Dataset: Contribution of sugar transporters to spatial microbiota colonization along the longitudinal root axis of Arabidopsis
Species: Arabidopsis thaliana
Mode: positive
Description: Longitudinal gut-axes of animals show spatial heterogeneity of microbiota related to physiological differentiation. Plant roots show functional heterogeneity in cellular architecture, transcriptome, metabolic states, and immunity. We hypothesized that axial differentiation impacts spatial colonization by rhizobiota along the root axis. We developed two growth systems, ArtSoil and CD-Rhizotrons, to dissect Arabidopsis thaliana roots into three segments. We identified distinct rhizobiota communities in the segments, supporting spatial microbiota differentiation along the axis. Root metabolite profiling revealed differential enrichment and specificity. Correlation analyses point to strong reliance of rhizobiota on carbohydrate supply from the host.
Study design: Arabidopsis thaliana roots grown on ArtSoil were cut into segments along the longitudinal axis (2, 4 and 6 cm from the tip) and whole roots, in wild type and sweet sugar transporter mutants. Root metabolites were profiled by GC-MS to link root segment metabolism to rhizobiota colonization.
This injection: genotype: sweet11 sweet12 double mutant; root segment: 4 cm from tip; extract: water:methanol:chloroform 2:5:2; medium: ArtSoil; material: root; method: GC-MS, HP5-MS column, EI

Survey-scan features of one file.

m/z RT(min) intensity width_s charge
163.0 5.11 2.4e4 1 1
176.1 5.12 4.0e4 1 1
146.1 5.12 3.2e4 2 -
186.1 5.13 2.8e4 1 1
64.0 5.13 1.4e4 1 -
171.1 5.14 4.3e5 1 1
155.0 5.14 1.6e4 2 1
151.0 5.14 1.9e5 1 1
258.0 5.14 4.6e4 1 1
204.1 5.14 3.9e4 1 1
66.0 5.14 2.5e4 2 -
192.0 5.14 1.5e4 1 1
117.0 5.25 1.4e4 2 -
133.0 5.26 1.3e4 2 -
191.0 5.26 1.4e4 1 1
85.1 5.27 1.4e4 2 -
184.0 5.33 2.6e5 1 1
214.0 5.33 1.2e5 1 1
229.1 5.33 4.9e4 1 1
103.0 5.33 4.0e4 2 -
143.0 5.33 3.2e4 1 1
140.0 5.33 2.2e4 1 1
120.0 5.33 1.7e4 1 -
73.1 5.36 4.3e5 2 1
200.0 5.36 3.6e5 1 1
108.0 5.36 4.9e4 1 1
89.0 5.36 4.4e4 1 -
199.1 5.36 3.6e4 2 -
88.1 5.36 3.2e4 1 -
80.0 5.36 2.5e4 2 -
81.0 5.36 1.9e4 1 -
119.0 5.36 1.5e4 1 -
157.0 5.36 1.5e4 1 1
177.1 5.36 1.3e4 1 1
191.1 5.38 4.7e4 1 1
103.0 5.38 3.2e4 2 -
66.0 5.38 1.9e4 2 -
133.0 5.38 1.4e4 3 -
207.0 5.39 1.3e4 2 1
221.1 5.40 1.3e5 1 1
